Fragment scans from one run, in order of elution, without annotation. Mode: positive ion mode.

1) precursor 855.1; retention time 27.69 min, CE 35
337.1;3
365.2;3
393.1;2
395.2;4
403.1;2
419.2;31
420.2;9
421.2;25
422.2;6
437.2;11
438.3;2
445.2;5
446.2;2
541.1;2
571.2;2
637.1;3
703.1;6
704.2;3
809.2;2
810.5;4
811.2;10
812.2;8
813.2;3
827.1;3
828.2;2
837.1;100
838.2;45
855.1;11

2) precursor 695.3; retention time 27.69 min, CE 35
267.2;8
281.4;10
282.3;9
283.2;14
284.3;7
412.2;6
428.1;6
429.2;26
430.3;57
431.3;43
447.1;25
448.1;30
449.2;23
549.6;15
555.9;8
574.3;10
590.4;13
591.3;46
592.2;100
611.2;9
651.8;9
652.6;8
653.3;21
661.3;8
664.8;6
670.2;6
679.1;93
688.2;15

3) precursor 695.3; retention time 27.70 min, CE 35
267.3;11
281.2;8
282.1;13
283.4;5
427.8;5
428.6;14
429.3;41
430.3;51
446.5;12
447.2;26
448.2;23
531.4;6
547.3;13
548.5;10
573.3;10
589.5;10
590.2;35
591.2;100
609.2;7
610.3;11
651.3;8
652.4;21
660.2;13
668.4;7
677.5;15
678.2;76
679.3;6
686.9;9

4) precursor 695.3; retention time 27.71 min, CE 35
281.2;18
282.2;10
323.2;5
410.5;6
428.2;41
429.3;70
446.2;23
447.3;40
532.4;5
546.0;8
546.9;7
547.6;11
554.2;7
572.0;20
588.7;8
589.5;40
590.2;100
609.2;10
633.3;7
650.4;8
651.2;34
659.2;12
663.2;5
667.3;6
676.5;46
677.3;67
685.4;8
686.2;11

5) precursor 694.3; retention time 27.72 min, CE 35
281.2;28
282.2;21
283.3;12
428.2;45
429.2;68
430.2;41
431.3;13
446.2;30
447.2;33
448.2;23
546.9;34
547.8;63
548.9;12
555.2;9
572.3;15
573.2;14
588.5;12
589.4;49
590.2;100
591.2;72
650.2;14
651.3;11
652.4;13
653.5;11
676.2;24
677.3;44
678.3;39
679.3;20

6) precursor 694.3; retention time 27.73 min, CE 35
266.1;10
267.3;7
281.2;17
282.3;13
428.3;34
429.2;50
446.2;23
447.2;21
546.9;15
547.8;20
554.3;8
571.9;16
572.5;11
589.3;26
590.2;100
609.4;10
633.3;6
640.1;6
650.7;19
651.3;31
658.4;6
663.1;6
667.3;7
676.7;40
677.3;64
679.4;7
685.7;8
686.3;8

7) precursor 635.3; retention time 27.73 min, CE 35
398.1;2
412.2;1
468.1;5
472.3;4
480.2;4
496.4;2
497.2;6
498.2;12
588.6;1
589.3;3
599.2;1
606.0;2
607.4;5
617.1;100
625.6;3
626.3;2

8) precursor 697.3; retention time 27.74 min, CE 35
282.2;14
283.3;9
428.4;9
429.5;30
430.3;96
431.4;84
447.4;23
448.3;40
449.3;21
457.4;12
548.7;14
549.5;13
556.3;9
559.4;11
560.4;11
574.1;24
591.1;45
592.1;100
611.3;13
651.4;8
652.4;15
653.3;57
660.7;9
665.1;13
669.3;12
678.4;31
679.2;90
687.8;21

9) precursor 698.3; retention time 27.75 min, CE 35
284.1;7
285.5;8
287.2;6
429.4;14
430.3;25
431.3;82
432.3;62
448.3;8
449.3;26
450.3;13
550.5;8
551.3;7
561.4;17
575.3;15
591.7;13
592.5;49
593.3;54
612.4;13
636.5;10
652.2;9
653.4;10
654.4;56
662.3;8
666.3;7
670.2;13
680.1;100
681.0;6
688.9;15

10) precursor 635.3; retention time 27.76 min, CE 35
396.2;4
397.1;2
398.2;2
412.2;4
454.1;2
468.0;6
469.2;2
472.2;7
480.2;5
481.2;2
496.2;11
497.2;8
498.2;16
499.3;6
587.2;2
589.3;4
590.4;3
599.4;3
605.3;5
606.3;5
607.2;6
608.3;3
615.2;45
616.4;41
617.3;100
618.2;52
625.5;5
626.4;3

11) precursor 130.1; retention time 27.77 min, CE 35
74.1;3
84.0;100
86.1;2
102.1;3
112.0;3

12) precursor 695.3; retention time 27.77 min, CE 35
413.2;11
429.3;7
430.3;54
431.3;100
448.1;15
449.3;15
556.3;8
559.2;9
560.2;7
574.3;7
591.3;18
592.3;33
610.0;7
611.4;19
635.5;8
651.7;9
652.6;11
653.3;32
657.9;7
661.2;8
668.8;9
669.5;17
670.1;9
674.9;7
678.2;20
679.3;95
682.6;6
687.6;13

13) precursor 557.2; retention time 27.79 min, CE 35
394.2;15
420.2;100
421.2;1
539.3;4

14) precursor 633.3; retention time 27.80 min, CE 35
396.2;20
397.2;6
452.3;1
454.3;1
466.2;5
467.3;1
470.3;2
472.4;2
478.2;1
479.3;1
480.3;2
496.2;5
497.2;3
587.3;3
588.4;2
589.3;2
595.1;1
596.2;1
597.3;3
605.3;5
606.2;4
613.2;7
614.6;30
615.3;100
616.2;56
622.3;3
623.4;1
624.1;1

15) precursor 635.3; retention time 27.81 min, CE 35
396.2;2
397.3;3
398.2;3
412.1;1
467.3;1
468.2;3
472.3;4
480.2;5
482.2;1
497.3;1
498.2;9
573.1;1
589.4;3
591.2;1
607.3;5
616.3;24
617.3;100
618.0;1
625.6;2
626.2;3

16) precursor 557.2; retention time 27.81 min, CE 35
394.2;15
420.2;100
539.3;2

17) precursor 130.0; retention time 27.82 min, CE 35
74.1;3
84.0;100
86.1;2
102.1;3
112.0;3

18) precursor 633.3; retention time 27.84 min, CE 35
396.2;20
397.2;8
466.2;6
467.3;2
472.3;2
480.2;1
496.3;2
497.2;1
587.3;2
588.3;1
589.3;2
596.4;1
597.3;2
605.3;4
606.3;2
613.2;5
614.6;26
615.3;100
616.2;50
622.4;1
623.4;1

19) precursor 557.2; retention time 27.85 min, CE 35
394.3;15
420.2;100
539.3;2

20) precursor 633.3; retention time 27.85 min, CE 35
396.1;6
397.2;10
466.3;2
467.2;3
497.3;2
588.2;1
590.3;1
606.2;4
615.3;15
616.1;100
625.1;2

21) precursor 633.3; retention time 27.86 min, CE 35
396.3;1
397.3;3
398.3;3
468.2;3
472.2;3
480.3;4
497.6;3
498.2;8
589.4;2
599.2;1
607.1;5
617.1;100
617.9;1
625.7;2
626.4;3

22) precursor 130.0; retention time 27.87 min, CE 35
74.1;4
84.0;100
86.0;2
102.0;4
112.0;3

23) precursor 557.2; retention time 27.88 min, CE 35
394.3;16
395.3;5
420.2;100
421.2;37
538.2;2
539.2;2
540.2;1

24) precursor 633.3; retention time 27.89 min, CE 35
396.2;16
466.1;4
496.3;3
587.3;2
589.4;1
605.2;3
615.2;100

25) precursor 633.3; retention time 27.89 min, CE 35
396.1;1
397.2;3
398.2;4
468.3;3
472.2;4
480.2;6
498.1;14
589.3;2
591.4;2
599.2;2
607.2;7
612.1;1
616.6;18
617.2;100
625.6;1
626.4;4

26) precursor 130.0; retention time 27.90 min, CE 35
74.1;3
84.0;100
86.0;1
102.0;3
112.1;3
113.1;1

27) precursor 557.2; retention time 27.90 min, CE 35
394.4;9
395.3;12
420.2;45
421.2;100
540.2;5
548.8;1

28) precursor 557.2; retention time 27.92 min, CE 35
394.3;17
395.3;4
420.2;100
421.2;34
538.2;3
539.2;4
540.4;2

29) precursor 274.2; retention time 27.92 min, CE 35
84.1;3
99.1;1
102.1;2
114.1;2
115.2;2
126.9;9
130.0;32
148.1;100
158.1;2
196.2;3
256.0;15
257.1;2

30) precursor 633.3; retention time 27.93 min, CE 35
396.2;14
466.2;4
472.2;1
496.2;12
586.9;1
589.1;3
605.3;9
615.1;100
624.1;3

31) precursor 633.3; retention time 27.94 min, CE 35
398.3;2
468.2;4
472.3;8
480.3;6
498.0;18
589.1;3
591.3;1
599.1;3
602.7;1
607.3;7
617.2;100
626.0;9

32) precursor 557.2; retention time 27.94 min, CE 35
394.2;6
395.2;15
420.2;36
421.2;100
540.1;6
541.3;1

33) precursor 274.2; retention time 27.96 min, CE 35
84.0;4
85.1;1
99.0;2
102.0;2
114.2;3
126.8;14
130.0;29
131.0;15
148.0;100
149.1;46
196.1;1
255.3;5
256.1;9
257.1;7

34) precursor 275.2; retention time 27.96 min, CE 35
84.0;1
85.1;2
99.2;1
102.1;1
103.1;2
114.2;1
126.9;10
128.0;2
130.1;8
131.0;32
148.1;26
149.1;100
256.4;5
257.1;13

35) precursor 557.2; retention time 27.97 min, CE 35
394.2;15
420.2;100
539.2;4

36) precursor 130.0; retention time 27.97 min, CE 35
74.0;3
84.0;100
86.1;1
102.0;3
111.9;3
113.0;1

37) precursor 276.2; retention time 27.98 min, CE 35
85.1;1
86.1;2
99.1;2
103.1;2
104.1;2
126.9;9
128.0;2
130.0;1
131.1;8
132.0;29
148.1;3
149.1;28
150.1;100
186.1;2
257.4;2
258.1;14

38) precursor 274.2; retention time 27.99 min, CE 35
84.0;3
99.1;2
102.0;3
114.2;2
126.9;13
130.0;30
131.1;15
148.1;100
149.1;43
255.4;4
256.1;7
257.0;6

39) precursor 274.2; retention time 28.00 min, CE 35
85.0;2
98.9;1
102.1;1
103.0;2
126.9;9
128.0;2
130.1;7
131.1;28
148.1;21
149.1;100
256.5;3
257.1;11

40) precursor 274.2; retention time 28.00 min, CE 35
85.1;2
86.0;2
99.0;2
103.0;1
104.1;2
126.9;10
128.0;3
130.2;2
131.1;9
132.0;32
148.0;4
149.1;31
150.1;100
186.1;1
258.0;19
259.1;2

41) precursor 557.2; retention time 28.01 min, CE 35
394.3;15
420.2;100
539.1;4

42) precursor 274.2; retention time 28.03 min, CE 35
84.0;3
99.0;2
102.1;3
103.1;1
114.1;1
126.8;13
130.0;31
131.1;15
148.1;100
149.1;44
255.3;2
256.0;9
257.1;5

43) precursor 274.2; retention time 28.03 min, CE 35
85.0;2
99.0;2
103.1;2
126.3;1
126.9;9
128.0;2
130.0;5
131.0;30
148.1;18
149.0;100
256.2;2
257.0;13

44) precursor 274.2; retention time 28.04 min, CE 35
85.1;2
86.1;2
98.9;2
103.0;2
104.1;2
126.3;1
126.9;10
127.9;3
130.3;2
131.1;8
132.1;32
148.0;4
149.1;33
150.1;100
186.1;2
258.0;16
259.1;1

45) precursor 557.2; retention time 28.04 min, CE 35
394.3;18
420.2;100
539.1;3
548.3;1

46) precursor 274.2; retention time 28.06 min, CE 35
84.1;3
99.0;3
102.1;3
114.1;3
126.9;13
130.0;30
131.1;14
148.0;100
149.0;47
196.2;1
255.3;3
256.1;10
257.1;6

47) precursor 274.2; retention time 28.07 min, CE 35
84.0;1
85.0;2
99.0;2
102.2;1
103.2;2
115.2;1
126.9;10
127.9;2
130.1;9
131.1;29
148.1;27
149.1;100
256.3;3
257.1;12

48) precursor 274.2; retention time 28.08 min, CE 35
85.0;2
86.0;2
99.0;3
104.0;2
115.2;1
126.4;2
127.0;10
127.9;2
130.1;2
131.0;8
132.1;31
148.1;3
149.1;29
150.1;100
186.1;2
258.1;17
259.1;3

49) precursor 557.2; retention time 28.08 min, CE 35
394.2;16
420.2;100
539.2;2

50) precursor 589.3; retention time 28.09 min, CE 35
557.2;100
571.3;2

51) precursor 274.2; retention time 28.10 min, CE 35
83.9;3
85.1;1
99.0;2
102.0;3
103.1;1
114.1;5
115.2;2
126.9;12
130.0;32
131.1;13
148.1;100
149.1;40
196.2;1
228.3;3
255.1;5
256.0;11
257.1;7

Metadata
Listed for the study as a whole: Physcomitrium patens, blank sample
Instrument: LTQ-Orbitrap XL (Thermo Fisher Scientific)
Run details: organism: Physcomitrium patens; tissue: gametophore; strain: Gransden; treatment: 14C treatment
Dataset: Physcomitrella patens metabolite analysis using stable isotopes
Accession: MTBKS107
